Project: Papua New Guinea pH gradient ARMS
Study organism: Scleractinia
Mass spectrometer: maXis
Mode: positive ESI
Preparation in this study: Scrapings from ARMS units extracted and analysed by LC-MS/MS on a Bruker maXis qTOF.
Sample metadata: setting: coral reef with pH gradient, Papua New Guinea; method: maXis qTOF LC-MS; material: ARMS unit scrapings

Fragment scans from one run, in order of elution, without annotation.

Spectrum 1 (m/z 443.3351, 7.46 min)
```
128.952/12.8
145.102/12.8
149.138/16.3
158.925/14.1
158.963/14.1
220.927/11.9
239.202/14.1
303.146/14.1
312.240/16.0
315.124/14.4
323.199/23.1
323.259/16.0
324.889/13.1
364.061/15.4
383.222/13.1
409.278/7.7
423.197/12.8
424.225/12.2
443.332/100.0
```

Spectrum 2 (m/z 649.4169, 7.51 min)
```
158.959/37.2
174.932/16.5
209.080/14.2
226.949/26.0
226.973/18.4
243.947/13.7
252.020/17.9
305.249/16.5
319.338/12.9
323.201/13.1
331.233/14.5
333.257/12.9
334.246/15.9
338.275/14.2
347.195/100.0
348.201/25.7
349.188/17.3
365.280/18.2
366.872/14.8
439.214/13.4
497.881/13.1
537.132/12.6
543.168/12.3
581.101/14.0
590.242/17.0
603.267/12.9
647.348/13.1
647.416/11.7
```

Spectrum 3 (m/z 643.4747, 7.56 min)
```
90.978/8.7
150.024/10.6
158.966/12.7
177.994/8.5
239.973/9.3
273.190/10.2
279.126/12.5
281.188/14.4
311.208/11.0
317.180/8.5
328.195/12.3
331.227/23.6
384.220/8.7
385.153/9.8
385.259/10.8
387.156/8.9
413.226/11.2
421.108/8.5
426.179/11.9
483.787/11.7
492.767/13.4
502.932/9.3
555.297/8.7
559.342/14.4
577.346/9.3
605.118/12.5
640.286/13.2
643.478/100.0
```

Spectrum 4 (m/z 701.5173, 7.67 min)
```
149.145/3.7
158.960/4.1
225.112/5.3
226.950/12.9
295.108/3.8
324.881/4.6
329.160/4.1
348.903/7.3
362.926/5.8
373.181/3.5
377.233/4.4
379.245/3.7
379.319/3.9
379.916/5.6
430.915/4.6
433.332/3.7
459.309/4.6
484.968/5.1
541.259/4.4
585.104/4.0
621.751/3.9
633.460/4.2
662.234/4.9
670.278/5.1
677.221/4.3
698.228/4.7
699.290/3.7
701.518/100.0
```

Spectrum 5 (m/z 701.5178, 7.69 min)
```
107.085/13.7
158.961/29.0
226.954/30.9
242.929/18.2
262.929/15.3
280.134/14.0
288.922/13.4
289.142/16.9
290.912/14.7
307.186/13.0
311.927/14.7
336.188/13.4
337.109/17.3
356.900/16.9
362.931/26.0
378.913/21.2
379.250/17.9
402.118/16.6
405.907/17.9
415.214/13.0
416.208/16.0
613.443/14.3
628.340/13.7
667.284/13.0
684.253/17.9
692.357/13.0
698.254/16.6
701.516/100.0
```

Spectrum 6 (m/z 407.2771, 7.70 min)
```
94.073/10.5
105.070/8.1
121.105/20.5
131.085/10.9
133.101/10.2
134.999/8.9
149.023/18.2
157.094/11.9
160.119/7.7
164.945/7.5
165.159/7.7
173.094/8.9
173.132/11.0
187.108/8.4
188.918/8.9
201.171/21.0
217.190/10.7
231.163/8.2
234.046/10.7
291.282/7.7
295.160/20.7
295.793/10.9
296.248/8.4
309.058/7.7
313.254/10.5
339.206/8.9
405.276/8.1
407.276/100.0
```

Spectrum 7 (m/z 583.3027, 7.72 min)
```
133.087/6.5
147.074/8.7
158.968/5.2
178.161/7.9
221.034/5.6
222.923/6.4
226.944/9.4
244.980/5.2
311.122/5.4
312.128/5.6
335.065/5.6
361.203/5.6
378.114/5.7
391.117/100.0
392.123/26.1
393.126/12.7
394.125/5.4
434.240/6.7
435.240/6.4
455.209/6.4
469.223/6.4
482.386/6.6
485.236/7.3
515.229/8.8
516.242/8.7
580.444/5.4
581.368/6.6
583.296/7.7
```

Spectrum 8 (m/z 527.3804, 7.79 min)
```
142.933/12.2
165.065/15.2
174.107/12.9
200.982/11.4
205.194/13.4
220.939/11.9
233.078/25.3
262.133/18.0
275.126/42.0
275.193/11.6
276.128/14.4
278.920/13.2
290.138/12.2
295.153/12.9
316.165/13.9
317.138/88.9
318.145/26.3
320.281/10.9
335.148/19.5
336.156/23.0
373.212/22.0
389.271/12.9
400.241/24.3
463.088/14.2
477.164/11.4
495.357/14.2
497.389/11.1
527.385/100.0
```

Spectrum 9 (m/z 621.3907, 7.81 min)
```
151.145/10.0
218.109/12.4
263.119/9.6
295.096/10.6
299.188/9.8
307.176/8.7
309.188/11.0
330.906/8.3
337.200/9.6
341.251/11.0
350.892/11.0
367.182/12.6
373.208/9.1
377.102/8.5
385.207/9.1
451.267/9.6
461.373/9.8
463.178/10.0
466.289/12.4
467.291/32.5
468.290/15.4
502.235/10.2
504.356/10.6
530.338/11.6
531.351/9.8
536.322/11.8
579.371/8.9
621.393/100.0
```

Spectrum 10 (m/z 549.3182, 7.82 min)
```
105.882/6.5
123.110/6.7
200.945/5.8
223.089/6.6
243.957/7.0
249.106/8.1
285.113/5.7
297.174/9.6
311.133/5.9
315.813/6.5
328.890/7.6
330.253/5.8
346.140/5.7
355.143/6.2
357.131/100.0
357.189/7.1
358.130/43.2
359.141/13.5
360.138/6.2
411.178/5.8
412.183/6.3
421.234/9.0
425.202/14.4
473.229/5.7
481.255/19.2
531.103/5.9
546.365/7.0
549.318/8.9
```

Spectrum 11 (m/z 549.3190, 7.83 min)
```
135.053/8.8
193.079/8.9
201.945/7.9
226.949/8.8
262.913/7.6
288.940/8.3
308.188/9.6
324.000/8.9
327.250/8.1
349.214/8.8
357.131/100.0
358.135/35.5
359.137/11.5
369.137/8.4
388.178/9.3
393.134/7.4
393.264/7.9
416.858/7.6
422.238/8.1
425.196/10.8
426.195/8.6
438.177/7.9
466.904/9.4
481.246/19.4
482.273/7.7
533.262/9.4
547.334/24.6
549.327/13.5
```

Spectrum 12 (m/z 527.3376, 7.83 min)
```
104.891/12.9
153.052/11.3
192.030/16.0
216.917/13.2
233.083/11.5
259.304/12.9
275.127/76.0
276.126/8.9
276.274/9.6
287.207/14.8
317.059/10.1
317.139/100.0
318.141/10.6
319.143/9.9
335.149/28.0
336.163/10.1
342.900/9.4
352.934/9.9
372.194/14.8
373.232/14.1
375.233/9.2
386.936/10.4
397.253/10.8
400.262/16.2
431.222/11.3
465.340/11.1
476.882/11.8
525.383/13.2
```

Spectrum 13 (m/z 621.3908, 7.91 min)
```
169.065/9.5
254.132/11.7
261.150/9.3
349.212/19.1
383.174/10.2
390.270/13.1
439.260/10.0
472.215/15.8
472.225/13.9
473.234/14.8
474.235/12.9
500.234/9.6
500.291/11.2
529.332/23.4
535.219/15.0
535.252/9.5
538.254/19.8
557.219/9.8
559.265/10.5
562.232/10.8
563.351/67.6
564.355/23.4
565.256/11.5
565.366/26.2
566.264/9.8
607.257/22.9
619.372/9.5
621.393/100.0
```

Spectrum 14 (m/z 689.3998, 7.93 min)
```
200.961/16.6
226.946/29.0
290.949/12.4
362.934/10.7
363.290/13.1
399.210/8.6
403.193/12.4
413.157/11.6
418.868/9.5
423.151/10.0
430.916/10.7
451.262/10.4
483.867/17.1
485.179/10.4
488.896/11.4
603.404/9.7
610.002/12.4
620.438/11.4
623.267/9.3
623.386/9.5
623.793/11.6
639.408/15.4
665.321/8.8
681.403/100.0
682.413/52.0
683.408/16.4
684.420/15.4
686.457/13.3
```

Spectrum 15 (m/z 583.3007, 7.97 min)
```
206.073/4.5
210.078/4.6
243.067/7.8
255.061/5.8
311.124/21.0
312.127/4.8
346.110/5.2
391.116/100.0
392.120/26.3
393.126/5.4
393.155/4.1
435.252/7.6
514.247/4.2
515.243/9.7
516.234/4.0
547.348/4.8
```

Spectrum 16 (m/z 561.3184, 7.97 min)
```
107.048/10.6
109.055/6.9
158.965/6.9
163.072/7.0
185.100/11.7
213.103/6.8
215.136/7.6
220.931/8.6
221.082/39.5
222.083/7.4
233.079/18.7
288.122/7.2
289.141/13.5
296.952/8.1
309.115/40.3
310.121/9.8
344.660/9.4
350.110/11.8
351.123/100.0
352.124/20.8
357.138/11.9
369.132/91.8
370.138/10.9
371.145/11.3
425.181/7.3
435.183/6.9
505.197/7.3
559.384/12.1
```

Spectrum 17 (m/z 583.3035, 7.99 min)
```
128.957/5.2
140.073/4.2
226.890/4.6
226.947/9.2
243.066/4.1
243.944/4.8
267.099/4.5
311.123/12.3
312.131/8.2
317.212/4.8
335.905/4.8
357.277/5.2
365.183/4.6
389.016/4.4
390.118/4.9
391.116/100.0
391.408/5.3
392.121/24.3
392.393/4.7
393.116/17.4
435.244/4.3
515.050/5.3
537.286/4.1
563.274/5.0
583.300/6.7
```

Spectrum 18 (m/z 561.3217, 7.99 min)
```
107.049/12.8
175.111/19.3
216.926/15.1
221.078/33.5
222.084/47.5
223.087/14.5
226.949/14.8
275.117/15.7
289.150/18.7
297.178/18.7
309.113/73.9
310.117/13.4
311.970/13.1
315.166/15.4
323.138/16.0
333.163/13.6
351.124/100.0
352.131/25.8
369.130/88.7
370.141/33.2
393.245/15.1
409.178/15.1
421.189/15.4
437.199/15.1
493.244/16.0
503.405/18.1
559.215/14.2
559.376/20.2
```

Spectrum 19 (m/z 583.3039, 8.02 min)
```
161.093/5.1
169.104/5.0
198.944/5.0
226.951/16.8
261.141/7.6
270.980/5.3
287.183/8.5
311.125/14.9
312.129/16.5
333.217/6.0
350.668/5.0
365.163/5.6
368.197/5.5
377.230/5.4
378.111/5.3
391.112/100.0
392.050/5.5
392.117/19.3
393.142/5.9
429.171/5.0
435.228/5.1
435.262/6.5
438.406/7.2
444.169/5.4
515.237/9.9
518.220/5.3
536.810/6.0
583.302/11.4
```

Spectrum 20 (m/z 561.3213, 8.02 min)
```
107.048/36.7
157.094/13.7
165.016/18.1
221.082/49.6
247.100/15.5
248.071/18.7
254.031/15.2
256.909/16.6
263.184/15.7
275.913/16.0
291.136/15.7
299.188/22.2
309.110/16.0
310.137/25.1
345.207/17.5
351.122/100.0
352.126/40.2
357.149/15.7
357.239/14.0
369.136/22.7
370.141/38.8
371.139/37.0
421.434/14.0
422.882/16.9
446.220/18.7
483.143/18.4
493.288/20.1
558.412/15.2
```

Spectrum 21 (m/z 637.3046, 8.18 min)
```
158.958/6.3
226.952/4.4
337.031/5.3
393.085/16.2
394.090/4.5
525.182/14.5
526.182/4.4
551.270/11.7
552.275/58.6
553.282/22.5
579.259/17.0
580.268/5.1
581.246/100.0
582.252/34.7
583.252/9.1
607.258/6.6
608.249/6.3
621.256/4.9
635.304/4.4
637.311/21.0
```

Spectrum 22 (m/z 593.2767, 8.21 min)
```
158.966/6.7
193.085/4.3
194.931/4.7
195.006/8.3
226.954/4.7
243.935/4.5
256.135/4.0
273.179/5.1
288.916/6.2
306.907/4.2
339.290/6.2
357.920/4.0
361.215/3.9
373.263/4.5
427.231/4.0
447.218/6.6
460.851/4.0
473.312/5.8
475.410/4.7
487.233/4.6
533.243/4.2
536.234/4.5
541.570/6.6
561.264/6.4
575.268/6.4
590.239/6.1
591.271/9.5
593.275/100.0
```

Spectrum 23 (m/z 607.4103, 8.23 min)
```
95.087/7.5
158.969/8.6
174.028/6.0
197.972/6.3
200.951/20.8
221.182/7.9
226.944/7.2
295.110/7.5
323.202/7.0
324.151/6.5
336.923/10.6
362.920/7.9
399.227/6.8
411.888/7.5
413.105/8.2
468.281/6.7
472.326/7.8
481.413/6.5
489.297/7.2
505.251/6.0
515.344/9.6
516.358/7.2
517.347/8.4
527.308/6.5
542.294/7.5
548.280/5.7
602.516/6.7
607.413/100.0
```

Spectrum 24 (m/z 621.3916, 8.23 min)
```
141.093/35.9
142.938/41.4
164.918/73.1
226.955/35.2
254.123/37.2
278.173/33.8
278.249/40.0
280.881/36.6
289.919/51.7
301.220/58.6
335.117/33.1
473.849/34.5
503.315/100.0
504.329/55.9
505.336/40.0
545.238/40.7
546.232/33.8
547.247/37.2
548.224/35.9
560.243/34.5
563.347/75.2
564.239/35.9
564.372/37.2
591.279/37.2
605.235/40.7
618.469/33.8
619.263/37.2
619.310/37.9
```

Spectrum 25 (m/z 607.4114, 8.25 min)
```
158.971/20.3
197.074/17.9
200.955/77.9
217.208/16.2
226.947/20.7
252.878/19.7
265.962/16.2
268.934/16.9
270.133/16.9
277.188/15.9
285.124/18.3
337.936/15.2
339.244/25.2
355.343/16.9
381.814/19.3
401.300/19.3
408.302/16.6
435.308/14.8
472.880/19.7
473.175/15.2
475.402/15.2
500.227/18.6
531.192/19.7
545.474/20.0
550.265/28.6
574.845/19.7
585.266/16.6
607.413/100.0
```

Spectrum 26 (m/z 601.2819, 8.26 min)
```
109.064/14.7
109.101/13.1
135.118/11.5
158.965/17.1
164.920/11.0
175.961/12.8
200.112/12.0
210.147/15.8
216.926/12.6
226.958/12.6
262.916/20.3
262.924/13.4
289.150/13.1
299.203/14.7
313.213/19.8
376.269/13.1
385.881/12.0
390.866/13.6
481.285/18.4
505.346/11.5
517.235/11.8
518.217/12.6
521.326/100.0
522.337/30.2
522.412/11.5
523.331/11.8
524.334/11.8
526.501/13.6
```

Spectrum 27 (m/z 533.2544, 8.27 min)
```
158.988/8.5
173.074/7.8
194.934/8.7
200.954/8.7
226.948/9.9
251.153/10.1
261.061/9.1
263.129/10.9
276.926/13.0
306.137/10.9
322.930/9.9
366.298/8.5
366.900/11.2
472.278/7.8
488.456/10.7
489.274/9.5
505.264/11.2
506.256/8.1
514.034/9.5
515.245/100.0
515.321/12.4
515.353/8.7
516.249/15.3
517.258/13.4
531.324/7.4
531.367/8.9
531.443/10.7
533.260/37.4
```

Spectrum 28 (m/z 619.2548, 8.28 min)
```
164.919/31.2
279.219/29.5
299.233/45.5
301.209/50.6
319.168/38.1
333.247/30.1
360.172/25.6
360.308/25.0
482.160/25.0
503.313/86.9
523.340/29.5
529.344/39.8
529.463/30.1
530.329/39.8
535.451/25.6
536.474/27.8
537.452/35.2
543.229/30.1
553.263/30.1
561.240/25.6
571.478/30.7
573.423/25.6
591.284/26.7
603.469/26.7
617.235/28.4
617.438/36.4
617.475/37.5
619.252/100.0
```

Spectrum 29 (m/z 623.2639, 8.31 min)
```
142.936/12.4
155.085/11.6
158.151/9.2
164.919/44.7
177.089/10.4
200.968/9.2
274.276/8.6
287.170/9.8
301.206/20.8
324.183/8.6
337.124/9.0
342.259/10.2
353.065/11.6
364.213/10.0
419.141/10.8
493.399/8.6
503.221/9.4
503.316/43.9
504.302/10.4
529.323/14.9
530.340/10.4
549.776/10.6
558.377/9.0
563.349/15.5
577.256/9.6
591.235/9.0
621.390/72.6
623.264/100.0
```

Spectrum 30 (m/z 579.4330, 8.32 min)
```
106.962/10.2
107.969/11.2
131.084/10.6
133.104/7.3
158.968/8.1
179.098/8.3
193.069/5.9
195.112/6.3
230.088/9.4
259.180/7.0
263.172/6.5
279.064/6.6
294.191/6.5
301.213/100.0
302.217/14.2
304.882/6.5
309.053/6.9
319.236/6.8
320.229/6.6
329.227/6.2
335.169/8.5
342.249/6.3
373.160/8.1
385.150/6.0
386.154/8.2
419.383/7.9
437.196/7.0
459.239/6.3
```

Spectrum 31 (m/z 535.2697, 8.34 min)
```
148.931/2.6
257.002/3.4
257.037/2.9
262.917/2.4
314.792/2.5
319.196/2.2
330.922/3.1
367.918/3.4
425.132/2.5
447.228/2.7
447.512/2.2
462.232/2.6
468.259/3.0
471.201/2.3
489.265/3.0
501.221/2.4
501.286/2.4
505.263/7.4
506.229/2.9
507.274/4.9
508.286/5.5
515.243/9.3
516.247/5.9
517.263/3.6
518.241/2.5
520.246/2.8
533.256/10.2
535.269/100.0
```

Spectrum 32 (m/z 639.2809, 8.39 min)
```
120.956/18.8
209.132/14.3
221.126/14.3
226.949/14.8
237.172/17.7
268.225/13.2
326.207/12.2
327.228/13.0
367.064/13.5
371.216/16.7
378.913/13.5
423.160/12.7
437.198/12.7
479.240/13.5
494.907/15.6
497.909/12.7
514.431/13.5
565.252/42.8
565.310/13.0
566.252/28.6
579.242/17.7
579.280/13.0
580.273/12.4
587.230/27.0
607.248/13.5
607.294/20.1
608.266/20.4
639.282/100.0
```

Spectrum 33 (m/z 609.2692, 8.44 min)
```
129.990/12.1
179.060/13.1
184.071/10.9
191.066/12.1
200.952/39.4
213.155/16.3
226.952/9.9
268.937/10.9
270.974/12.1
290.203/15.3
293.164/10.9
295.133/10.6
315.898/12.4
327.226/100.0
328.228/46.8
337.925/12.6
339.302/14.1
475.163/12.9
503.235/12.1
550.258/13.4
550.411/10.6
551.981/16.3
554.200/11.4
575.866/10.4
578.845/20.8
607.264/15.8
607.411/12.4
609.276/41.1
```

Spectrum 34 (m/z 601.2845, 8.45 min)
```
142.938/25.7
149.026/18.5
166.018/15.3
185.116/19.7
192.925/16.9
226.968/20.1
243.941/17.7
257.073/24.1
263.937/19.7
281.218/20.9
326.894/15.7
327.223/88.3
327.928/16.5
328.232/50.2
339.219/16.9
357.225/16.9
427.355/17.7
428.314/15.7
499.243/17.3
508.836/16.1
520.526/17.7
521.321/100.0
521.384/21.7
521.861/16.9
522.338/26.1
523.329/19.7
528.726/18.9
599.390/16.1
```

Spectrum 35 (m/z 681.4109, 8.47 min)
```
158.101/8.4
176.037/10.2
185.097/11.3
276.171/8.4
301.204/8.6
323.230/11.3
327.232/8.4
378.804/10.0
381.296/12.3
394.923/9.6
404.232/10.4
430.933/8.4
509.311/15.2
513.293/13.9
527.319/30.1
528.331/10.5
529.312/9.6
532.828/9.2
575.349/9.6
589.350/8.6
603.394/9.6
605.401/8.8
621.415/8.4
622.406/9.6
637.171/10.0
650.421/12.1
664.398/8.6
681.416/100.0
```

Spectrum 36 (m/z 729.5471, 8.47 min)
```
125.001/16.5
158.968/12.6
226.949/25.2
273.143/11.1
301.219/11.7
310.930/12.0
362.945/13.2
366.312/12.0
367.021/13.8
371.218/21.0
373.266/12.9
374.937/11.4
399.171/14.1
421.303/15.3
456.235/13.8
485.175/14.7
499.255/19.8
505.366/11.7
518.809/13.8
534.852/19.2
543.312/15.9
632.472/10.8
659.196/11.4
661.492/17.1
689.260/12.6
726.481/11.4
727.474/15.0
729.553/100.0
```

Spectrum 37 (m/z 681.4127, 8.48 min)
```
123.042/9.0
157.104/7.4
216.925/8.7
226.949/8.1
242.925/6.8
257.142/7.3
272.909/8.2
323.158/7.9
339.220/8.9
366.899/7.8
376.233/9.2
383.318/6.2
404.917/6.6
406.906/7.4
436.162/9.5
442.252/7.3
504.319/8.2
509.305/6.5
511.275/8.5
528.313/8.7
553.950/6.3
569.193/6.8
573.326/6.5
603.384/12.2
621.401/8.4
626.261/6.6
663.410/11.1
681.415/100.0
```

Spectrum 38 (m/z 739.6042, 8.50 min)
```
221.114/6.4
226.946/7.1
232.105/5.6
246.950/6.4
262.925/7.2
288.926/7.9
294.941/5.2
311.946/6.1
347.039/8.4
364.931/5.7
379.730/6.2
379.921/6.9
381.297/100.0
382.006/6.4
382.302/20.5
383.221/7.4
383.306/15.0
385.228/6.7
395.901/5.6
398.902/9.4
457.303/5.7
466.883/5.6
468.112/6.9
498.899/5.2
532.902/5.7
666.251/6.1
717.225/5.7
736.552/5.1
```

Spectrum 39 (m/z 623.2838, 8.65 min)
```
115.086/4.7
128.956/4.9
147.114/4.7
164.918/4.6
226.955/9.2
323.275/5.1
336.924/5.1
503.316/7.9
503.491/4.8
505.320/9.1
513.237/4.9
513.332/6.4
517.267/5.1
529.322/11.7
545.252/44.6
545.340/4.9
546.259/15.0
564.269/7.7
573.256/10.2
574.248/7.0
578.363/4.9
591.262/11.6
605.272/68.7
606.284/15.9
607.269/8.5
607.307/6.5
621.387/28.3
623.282/100.0
```

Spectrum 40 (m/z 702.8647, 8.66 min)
```
158.963/8.6
162.936/9.2
169.810/15.3
191.145/13.1
200.947/10.6
208.947/8.3
226.949/100.0
227.954/9.9
315.235/8.6
341.201/9.2
347.046/9.2
351.285/9.5
362.924/10.6
363.916/11.5
366.917/11.0
378.191/11.3
385.228/11.0
414.872/11.3
415.111/8.3
422.896/9.9
429.346/8.8
581.267/9.0
588.858/12.6
599.882/9.2
607.241/10.4
637.158/8.6
639.003/8.6
669.437/8.3
```

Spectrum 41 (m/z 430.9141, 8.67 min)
```
90.981/25.0
133.928/24.2
138.989/23.3
151.127/20.8
158.961/100.0
159.042/7.6
159.094/8.1
169.116/14.4
226.949/9.3
227.951/21.2
263.250/27.5
282.021/17.8
361.692/4.7
369.177/11.4
373.399/13.6
375.151/27.1
413.369/15.3
429.315/22.0
```

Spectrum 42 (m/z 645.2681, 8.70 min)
```
135.917/8.0
174.956/7.2
200.951/7.7
226.955/12.2
238.937/7.3
246.078/8.1
336.922/6.4
374.259/6.6
417.244/7.5
458.875/6.6
483.116/6.4
516.400/9.8
520.856/6.2
522.322/6.7
537.216/10.2
538.240/7.8
543.201/6.9
569.250/9.4
585.427/7.5
586.257/9.5
599.933/10.0
613.244/25.5
614.249/10.3
627.278/10.3
642.944/6.9
643.370/9.4
643.477/6.6
645.269/100.0
```

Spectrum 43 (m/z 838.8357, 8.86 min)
```
158.964/21.1
200.950/12.2
226.949/36.1
227.951/13.1
289.151/16.9
294.936/29.2
336.910/14.2
362.929/63.0
363.919/16.1
401.235/16.9
403.243/17.2
407.213/12.8
414.876/13.1
428.884/11.4
430.909/100.0
430.953/11.7
431.913/16.9
432.906/13.6
489.056/15.8
495.294/12.2
498.895/11.9
499.907/12.5
566.866/12.5
566.914/13.9
634.910/12.8
691.239/11.7
734.498/11.4
789.498/14.2
```

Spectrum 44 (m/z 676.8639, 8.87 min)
```
182.788/13.7
184.068/24.3
200.949/16.7
226.949/15.1
285.209/14.9
336.924/81.2
392.939/10.1
401.933/13.0
401.941/11.6
404.915/47.9
405.921/9.9
420.893/10.4
430.927/15.1
446.887/10.1
472.899/21.2
475.086/10.6
480.249/10.9
497.094/13.7
537.915/10.9
540.888/18.4
582.885/12.7
613.485/13.7
654.934/13.2
658.391/9.9
660.451/10.9
674.229/14.6
675.082/14.6
675.275/100.0
```

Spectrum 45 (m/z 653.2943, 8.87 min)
```
147.076/13.5
200.948/18.8
220.105/15.1
226.946/33.9
242.918/13.5
251.135/15.1
261.111/15.9
294.926/29.8
328.936/13.0
336.965/13.7
341.238/12.5
362.910/12.7
565.275/19.7
566.289/82.9
566.356/16.8
567.293/24.5
568.316/25.2
575.268/12.7
593.268/15.9
593.315/13.5
594.144/14.9
612.140/12.3
621.272/25.2
622.282/30.1
624.238/12.5
624.273/13.5
635.282/13.0
653.292/100.0
```

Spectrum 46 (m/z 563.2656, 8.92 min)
```
117.094/16.3
158.963/24.8
200.948/16.9
226.950/74.1
235.132/13.0
245.187/16.3
277.171/15.8
288.917/14.1
301.213/14.6
333.294/12.1
409.231/16.1
415.243/12.4
417.363/11.8
495.275/14.4
503.238/54.3
504.250/46.5
505.266/17.7
506.231/12.1
506.267/14.9
507.930/12.1
531.244/53.0
532.063/12.4
532.238/27.6
533.254/14.6
535.288/16.1
545.473/14.4
561.510/13.2
563.271/100.0
```

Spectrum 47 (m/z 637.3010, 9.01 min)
```
121.100/14.6
158.963/34.0
159.968/13.2
187.149/13.0
200.954/9.5
226.950/100.0
227.953/10.6
228.950/10.2
244.109/9.7
294.941/10.4
295.861/9.9
308.020/13.7
329.237/17.7
362.919/11.7
433.241/10.4
545.250/16.8
568.367/10.8
569.293/11.9
574.247/9.9
576.419/12.4
576.677/12.4
605.282/26.0
606.270/34.0
607.284/10.4
608.280/10.6
634.152/11.9
635.150/19.6
637.308/58.7
```

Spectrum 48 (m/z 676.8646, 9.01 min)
```
107.085/15.7
139.034/16.1
158.965/25.3
175.955/18.5
184.066/19.8
198.958/13.3
200.952/100.0
226.947/38.0
263.167/18.2
265.955/13.3
268.939/20.4
321.126/17.0
329.240/12.3
336.925/37.6
337.851/13.6
346.295/13.9
352.903/18.8
359.250/15.7
367.177/18.2
381.303/13.9
430.908/14.2
461.329/14.5
476.886/17.0
555.234/11.1
584.258/12.7
657.429/11.1
674.423/15.7
675.270/13.0
```

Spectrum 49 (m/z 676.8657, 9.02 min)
```
129.987/14.7
185.164/14.5
200.949/100.0
226.951/40.7
249.254/15.0
253.181/14.5
261.211/14.2
268.939/15.0
294.952/23.4
332.292/11.8
336.928/58.9
365.212/16.5
381.299/13.0
404.914/24.0
405.847/13.0
426.897/15.9
452.836/12.7
465.240/12.4
499.300/15.0
541.380/13.6
569.155/14.7
583.257/13.0
587.278/12.7
609.221/15.3
631.852/12.1
635.033/19.4
674.521/12.7
675.273/12.1
```

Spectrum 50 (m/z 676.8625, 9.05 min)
```
158.957/12.0
175.952/12.6
184.069/15.0
185.075/17.3
200.953/100.0
201.948/15.2
226.950/32.0
265.961/13.5
270.970/13.8
281.141/12.3
288.926/13.2
336.929/25.5
348.178/12.6
401.931/14.7
404.897/15.5
413.261/12.9
415.266/13.2
430.903/11.7
436.154/11.7
446.915/20.8
463.276/14.7
466.855/13.8
489.321/13.5
491.304/15.5
492.258/16.4
555.262/13.2
571.445/16.7
674.242/12.3
```

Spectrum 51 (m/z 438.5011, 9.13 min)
```
107.969/22.3
172.170/11.5
174.079/9.3
184.070/9.9
226.876/9.1
230.928/12.7
236.992/8.1
267.129/9.5
278.815/6.4
301.217/11.3
343.263/11.1
438.504/100.0
```
